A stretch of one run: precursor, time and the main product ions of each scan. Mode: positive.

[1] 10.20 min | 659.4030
112.074, 67
117.071, 76
135.034, 145
135.041, 277
135.048, 358
136.044, 76
136.055, 60
166.076, 54
175.081, 99
185.054, 168
185.091, 90
196.136, 67
201.051, 69
208.171, 52
208.177, 131
209.180, 81
211.944, 63
243.126, 65
292.068, 119
308.127, 186
309.078, 58
323.267, 72
330.191, 76
330.213, 999
330.247, 54
331.211, 237
332.209, 271
334.139, 186
335.142, 90
431.117, 63
440.187, 85
492.958, 87
617.250, 125
619.235, 96
619.283, 130
641.299, 63

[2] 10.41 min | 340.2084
103.054, 522
112.075, 566
113.084, 47
131.050, 999
132.051, 52
132.060, 56
135.045, 123
138.092, 156
159.045, 48
161.061, 175
164.109, 76
179.083, 43
179.131, 74
185.058, 115
187.076, 79
197.100, 57
255.099, 42

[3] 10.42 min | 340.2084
103.054, 353
112.076, 386
112.082, 161
129.069, 78
131.050, 999
132.054, 149
135.044, 125
138.094, 61
153.074, 52
159.043, 41
161.061, 171
164.112, 53
178.127, 77

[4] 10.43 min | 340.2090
103.055, 700
104.059, 72
105.070, 44
112.075, 494
112.080, 188
113.083, 60
128.064, 52
129.068, 51
131.051, 999
132.059, 77
133.066, 44
135.041, 52
135.049, 51
138.093, 104
150.091, 54
154.081, 60
157.067, 41
158.068, 124
161.058, 172
164.114, 83
185.055, 61
187.083, 62
197.097, 116
227.111, 69
228.113, 55
237.089, 47

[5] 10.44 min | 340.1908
103.054, 257
112.080, 300
125.086, 47
129.071, 43
131.050, 999
132.055, 143
135.040, 42
138.094, 85
154.086, 59
155.091, 50
157.068, 73
161.058, 78
161.064, 91
166.126, 55
169.101, 66
171.051, 42
179.127, 54
185.060, 94
186.069, 45
187.076, 56
255.101, 58

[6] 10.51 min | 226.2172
115.052, 105
115.059, 86
119.952, 54
127.057, 45
129.893, 123
131.042, 114
138.040, 60
140.028, 76
141.069, 999
141.080, 183
142.045, 100
142.074, 127
142.963, 165
143.086, 76
143.880, 51
147.050, 89
154.078, 74
167.059, 65
167.089, 60
169.054, 51
169.095, 154
170.153, 263
173.061, 107
183.120, 60
185.060, 201
187.082, 87
197.061, 76

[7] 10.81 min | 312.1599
103.052, 74
103.058, 42
112.076, 104
115.053, 48
115.061, 53
131.048, 76
141.071, 999
142.069, 86
142.078, 61
152.104, 40
169.064, 583
170.067, 99
197.057, 102
197.065, 60
199.075, 58
227.067, 50
227.076, 67

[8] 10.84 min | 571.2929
110.024, 100
112.077, 120
135.045, 139
166.087, 999
167.090, 98
168.103, 57
201.056, 152
251.177, 372
252.180, 47
286.145, 69

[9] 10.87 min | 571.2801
110.024, 115
112.077, 591
131.049, 47
135.045, 520
149.061, 40
161.060, 69
166.087, 999
167.090, 98
168.098, 49
175.039, 106
201.055, 181
201.064, 46
225.057, 43
251.177, 308
260.130, 64
286.137, 87
312.161, 216
313.166, 42
460.213, 123

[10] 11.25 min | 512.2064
112.077, 999
131.047, 206
135.045, 865
136.044, 189
140.109, 105
141.070, 93
143.054, 77
159.044, 136
161.061, 128
165.070, 164
166.089, 290
166.123, 113
167.090, 88
169.066, 231
175.038, 162
181.065, 98
192.103, 583
193.065, 132
193.073, 104
197.055, 122
197.068, 89
209.063, 138
219.079, 83
221.056, 79
223.071, 165
223.081, 202
225.057, 306
226.060, 102
235.076, 97
251.071, 394
255.066, 263
277.082, 78
310.151, 85
336.160, 180
351.105, 89
399.124, 188

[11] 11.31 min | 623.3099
112.075, 999
131.050, 175
135.046, 386
141.066, 48
141.073, 71
159.045, 88
161.059, 70
164.108, 119
169.066, 521
175.040, 178
192.103, 129
197.059, 143
197.069, 49
199.076, 132
201.058, 50
227.072, 629
228.069, 82
260.121, 49
277.082, 45
312.163, 48
425.140, 77

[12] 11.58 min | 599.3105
110.024, 40
112.076, 509
113.074, 58
131.052, 190
135.047, 402
136.051, 47
161.059, 78
166.086, 161
166.095, 43
167.093, 55
175.042, 106
181.064, 47
201.048, 43
202.057, 49
338.179, 57
366.135, 50
366.166, 999
367.169, 178
401.144, 48

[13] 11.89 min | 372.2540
112.078, 40
131.052, 121
132.055, 42
135.045, 999
136.049, 176
157.060, 47

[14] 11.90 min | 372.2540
103.054, 69
112.078, 67
131.049, 176
135.045, 999
136.045, 178
140.109, 44
157.064, 54
161.062, 47
175.080, 68

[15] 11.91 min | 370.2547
103.054, 161
112.076, 280
117.069, 51
131.049, 409
132.052, 50
135.044, 999
136.049, 138
145.067, 85
154.122, 41
161.061, 63
175.077, 42

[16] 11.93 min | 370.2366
103.048, 47
103.053, 108
112.075, 225
131.049, 320
131.056, 86
132.052, 45
135.045, 999
136.048, 70
161.059, 58

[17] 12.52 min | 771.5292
107.084, 50
109.101, 66
123.096, 65
131.048, 88
135.013, 56
135.045, 999
136.051, 193
147.082, 56
149.062, 94
149.136, 53
157.061, 47
159.084, 62
161.055, 233
162.059, 45
164.080, 47
173.061, 42
185.100, 49
193.158, 54
201.056, 51
203.104, 100
225.097, 48
285.185, 145
300.105, 41
313.182, 389
314.186, 126
315.196, 86
366.003, 62
384.248, 121
384.265, 81
386.258, 168
386.274, 249
387.241, 58
387.255, 64
390.262, 156
392.275, 48

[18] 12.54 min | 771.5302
135.044, 999
136.052, 43
161.059, 165
177.094, 50
185.093, 52
187.078, 46
313.183, 441
314.192, 90
385.291, 67
386.275, 427
387.270, 85

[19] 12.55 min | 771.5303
123.044, 63
123.112, 55
135.040, 482
135.046, 967
149.060, 68
151.046, 67
161.049, 48
161.066, 46
163.077, 42
165.163, 42
175.060, 151
175.074, 127
175.085, 46
183.078, 73
187.077, 127
188.095, 50
223.115, 49
225.086, 60
264.219, 88
288.184, 56
313.174, 151
313.184, 313
313.197, 191
314.182, 214
314.194, 120
337.187, 40
371.110, 91
384.287, 48
386.267, 999
387.270, 314
390.255, 66
615.504, 55

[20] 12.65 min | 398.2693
103.057, 50
119.087, 42
123.044, 52
131.047, 116
131.053, 241
135.045, 999
136.049, 108
161.062, 74

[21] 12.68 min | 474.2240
121.063, 57
135.038, 60
141.863, 50
147.085, 150
242.119, 83
263.945, 43
269.110, 81
269.959, 74
295.987, 67
323.112, 100
323.970, 86
328.202, 126
337.169, 79
361.130, 155
423.285, 91
434.276, 100
474.224, 999

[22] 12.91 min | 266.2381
100.117, 100
107.092, 69
111.077, 65
112.078, 685
113.083, 105
121.108, 171
122.105, 58
136.109, 51
138.092, 994
139.101, 44
140.103, 268
140.112, 269
152.100, 45
153.115, 89
163.146, 73
181.168, 54
183.083, 51
184.865, 69
202.994, 93
216.015, 67
222.103, 42
266.241, 999

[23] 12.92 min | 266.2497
107.087, 32
112.077, 106
112.117, 46
113.078, 22
122.105, 33
126.105, 29
134.095, 21
138.094, 505
139.095, 63
140.107, 51
140.113, 37
154.122, 20
168.143, 20
181.151, 20
210.974, 31
224.196, 24
228.229, 24
238.216, 31
266.249, 999

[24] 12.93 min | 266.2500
107.052, 85
111.118, 82
112.072, 429
112.080, 208
114.101, 167
124.989, 133
125.083, 112
126.095, 95
127.978, 72
138.093, 999
138.101, 508
139.096, 358
140.106, 255
142.075, 102
144.097, 164
150.130, 92
157.094, 265
158.012, 92
179.092, 126
181.087, 153
182.163, 106
182.964, 92
183.074, 112

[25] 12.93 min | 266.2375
100.950, 46
111.080, 78
112.071, 59
112.078, 48
120.084, 65
124.112, 109
128.981, 62
138.092, 999
139.097, 76
140.116, 41
152.862, 44
153.102, 76
154.087, 65
154.128, 99
156.979, 49
165.072, 56
181.153, 210
196.069, 53
198.079, 86
225.190, 58
227.161, 69
235.115, 58
252.066, 99

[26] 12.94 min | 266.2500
105.071, 33
107.083, 43
109.065, 89
109.108, 97
110.067, 182
112.072, 225
113.988, 30
115.052, 97
121.096, 54
126.985, 32
129.988, 119
134.103, 78
138.081, 49
138.093, 81
139.048, 104
140.108, 53
141.116, 65
143.004, 73
152.100, 40
152.151, 56
154.126, 59
157.110, 29
164.990, 29
176.005, 126
200.194, 56
210.221, 80
226.153, 53
248.062, 83
266.251, 999

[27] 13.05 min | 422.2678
105.070, 48
112.075, 999
131.047, 56
135.045, 376
136.048, 43
140.099, 41
140.110, 89
161.135, 196
185.059, 82
225.092, 40
241.122, 43

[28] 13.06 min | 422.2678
105.069, 42
112.077, 999
113.077, 65
113.089, 46
119.085, 62
127.104, 44
129.068, 43
131.052, 65
131.081, 41
135.045, 435
140.106, 152
157.069, 48
161.059, 71
161.130, 68
161.139, 104
185.058, 57
185.068, 59
187.066, 56
199.079, 53
201.058, 73
211.081, 40
253.120, 41
274.222, 81
275.227, 86
309.192, 57
366.210, 47
422.272, 128

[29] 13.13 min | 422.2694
105.069, 87
109.108, 139
112.074, 387
112.081, 128
115.053, 176
129.067, 80
131.052, 169
135.043, 160
135.050, 337
137.081, 110
140.104, 252
153.066, 71
157.061, 135
161.075, 75
167.086, 80
169.068, 151
171.044, 126
172.049, 83
173.099, 72
183.123, 123
195.082, 165
196.094, 98
197.134, 79
201.056, 999
202.057, 72
202.069, 104
211.075, 90
224.946, 71
226.097, 82
227.103, 244
227.114, 97
253.119, 82
253.128, 124
256.254, 94
268.154, 78
286.149, 164

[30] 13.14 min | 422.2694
109.105, 262
111.042, 148
112.076, 999
121.020, 145
123.120, 317
135.040, 211
135.046, 356
135.054, 200
140.110, 539
143.047, 143
143.081, 200
144.059, 168
159.049, 191
175.078, 314
183.125, 140
195.079, 231
197.097, 411
199.074, 153
201.056, 728
201.091, 191
203.108, 137
213.096, 145
216.085, 160
225.099, 140
226.095, 148
227.106, 342
239.098, 203
240.115, 322
241.128, 200
267.115, 282
280.181, 194
286.134, 327
286.149, 766
288.161, 168
309.181, 286
309.194, 156

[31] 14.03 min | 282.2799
109.102, 12
111.082, 23
111.113, 14
113.083, 21
115.045, 51
115.053, 51
115.061, 36
121.105, 39
125.095, 18
125.972, 15
126.099, 16
128.108, 35
134.091, 20
135.045, 41
142.112, 25
142.124, 90
143.048, 71
143.129, 13
156.134, 61
156.148, 39
167.086, 20
168.139, 26
169.006, 15
170.151, 20
171.038, 19
171.049, 60
172.050, 20
194.080, 22
199.041, 46
201.052, 45
201.060, 98
224.232, 14
243.259, 18
251.135, 18
254.100, 19
282.280, 999

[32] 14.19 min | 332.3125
107.084, 136
109.067, 49
109.098, 93
110.058, 47
110.094, 83
114.092, 61
119.079, 52
121.107, 67
124.076, 999
126.081, 67
126.093, 120
135.115, 138
136.114, 44
138.101, 51
139.097, 205
140.108, 44
146.110, 47
152.109, 478
153.109, 86
159.116, 65
165.889, 52
264.243, 50

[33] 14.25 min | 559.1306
107.089, 21
111.084, 21
111.120, 20
117.089, 18
119.090, 16
121.100, 12
133.100, 9
147.109, 12
149.025, 19
149.127, 40
153.019, 10
193.156, 11
194.998, 28
195.108, 16
196.134, 10
211.138, 14
217.118, 14
241.117, 13
243.043, 23
282.286, 15
283.288, 10
300.286, 14
300.305, 17
315.165, 30
321.245, 14
323.180, 13
331.061, 23
347.319, 22
354.128, 13
376.218, 17
474.210, 13
529.541, 11
544.485, 17
544.935, 16
557.497, 18
559.129, 999

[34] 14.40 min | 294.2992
107.082, 129
107.087, 124
107.096, 137
108.088, 117
109.104, 265
112.077, 812
112.121, 131
113.083, 80
114.098, 88
121.098, 94
125.094, 228
125.100, 148
131.088, 97
135.123, 88
136.073, 171
138.091, 999
140.101, 262
140.110, 516
141.075, 103
141.109, 222
149.095, 128
154.083, 103
154.121, 120
154.164, 83
154.869, 80
156.987, 111
165.069, 80
167.057, 77
167.132, 154
171.065, 160
182.834, 114
184.097, 91
185.006, 97
254.162, 100
256.264, 365
262.277, 182

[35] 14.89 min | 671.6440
109.100, 57
263.249, 44
336.324, 999
336.337, 539
337.327, 395
337.340, 133
338.331, 46

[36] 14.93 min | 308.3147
107.085, 106
109.101, 64
121.102, 94
124.076, 999
125.079, 105
126.091, 409
135.120, 45
139.099, 42
140.104, 43

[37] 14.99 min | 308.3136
107.085, 44
109.103, 51
121.102, 40
123.117, 41
124.077, 999
125.080, 74
126.093, 126
126.099, 55
169.066, 60
256.262, 78

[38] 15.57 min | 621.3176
431.185, 92
433.231, 100
433.249, 96
434.243, 92
445.194, 78
445.244, 40
446.209, 83
447.228, 59
459.200, 41
459.220, 87
460.224, 329
461.223, 162
461.240, 209
462.234, 102
473.231, 136
474.238, 49
487.246, 57
488.250, 45
505.222, 59
533.257, 298
533.297, 43
534.263, 100
561.287, 999
562.292, 417
563.289, 78
593.273, 83
621.310, 833

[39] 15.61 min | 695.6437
112.075, 101
348.328, 999
349.332, 258

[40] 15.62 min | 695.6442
348.328, 999
348.338, 335
349.330, 378

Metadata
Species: Piper nigrum
Mass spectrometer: Xevo G2 Q-Tof
Material: plant fruit
Method: positive ion mode, C18, Xevo G2 Q-TOF
Extract: methanol
Title: LC-MS/MS data from 337 Medicinal Plants listed in Korean Pharmacopeia
Keywords: medicinal plants
Accession: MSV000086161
